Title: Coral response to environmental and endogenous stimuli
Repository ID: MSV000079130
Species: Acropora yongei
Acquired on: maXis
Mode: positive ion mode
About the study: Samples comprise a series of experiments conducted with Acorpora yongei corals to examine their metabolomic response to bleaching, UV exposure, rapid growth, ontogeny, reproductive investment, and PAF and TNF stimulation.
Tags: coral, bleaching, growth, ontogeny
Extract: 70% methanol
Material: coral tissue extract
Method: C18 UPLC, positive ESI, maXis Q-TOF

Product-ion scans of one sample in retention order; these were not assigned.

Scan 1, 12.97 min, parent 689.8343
strong (>30%): 226.9485 420.8892 430.9238 265.9675 352.9003
medium (5-30%): 362.9255 498.9039 216.9218 401.9520 472.8944 537.8944 542.9187 634.8843 294.9533

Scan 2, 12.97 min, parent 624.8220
strong (>30%): 226.9507 216.9242
medium (5-30%): 158.9642 352.8968 282.9804 390.2967 135.0034 422.8796 175.0005 569.3923 404.9088 159.9656 200.9543 268.9667

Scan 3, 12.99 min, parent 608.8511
strong (>30%): 200.9519 226.9530 336.9230
medium (5-30%): 129.9859 175.9633 265.9645 268.9562 242.9312 197.9733 404.9123 378.8994 430.9158 158.9699 362.8680

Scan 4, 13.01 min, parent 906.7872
strong (>30%): 430.9134 362.9269 226.9515 498.9057 566.8879
medium (5-30%): 634.8790 702.8669 158.9643 431.9213 294.9374 567.8845 228.9641 498.9778 499.9001

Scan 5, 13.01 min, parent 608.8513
strong (>30%): 200.9507
medium (5-30%): 226.9497 336.9280 158.9651 134.9990 447.8994 283.2668 176.9612 337.0228 378.9292 90.9794 198.9737 323.1319 265.9608

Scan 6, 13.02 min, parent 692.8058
strong (>30%): 226.9525 158.9657 216.9223 352.8918 336.9285
medium (5-30%): 404.9097 430.9109 362.9247 294.9366 227.9525 447.8943 226.9997 420.8892 434.8953

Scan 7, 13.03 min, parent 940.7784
strong (>30%): 226.9505 430.9131 566.8891 362.9284
medium (5-30%): 498.9005 834.8257 508.9436 937.6458 635.8789 906.8657 294.9397 310.1385 488.8610 600.8589

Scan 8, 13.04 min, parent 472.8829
strong (>30%): 200.9507 471.3511 352.9750 197.9684 132.9806 158.9533 135.0009 242.9377 470.3905 471.3205
medium (5-30%): 129.9889 470.2826 336.9670 407.2624

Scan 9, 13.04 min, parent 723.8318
strong (>30%): 226.9495 424.1087 362.9233 294.9377
medium (5-30%): 430.9099 608.9033 158.9585 634.8589 498.9021 676.8663 449.9089 401.9382 243.9344 608.8628

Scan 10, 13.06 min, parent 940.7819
strong (>30%): 226.9491 430.9085
medium (5-30%): 362.9240 566.8889 703.8728 804.8573 158.9601 838.8389 472.9175 354.9097 283.0106 702.8469 530.9182 540.8832

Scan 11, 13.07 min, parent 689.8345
strong (>30%): 226.9515
medium (5-30%): 420.8819 294.9444 200.9498 430.9108 608.8762 352.8997 362.9310 540.8867 676.8865 158.9619 336.9263 472.8958 268.9506

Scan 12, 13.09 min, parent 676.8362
strong (>30%): 336.9246 404.9108 472.8918 226.9518 200.9485
medium (5-30%): 540.8842 265.9619 242.9214 430.9137 158.9642 405.9103 401.9265 362.9255 268.9474
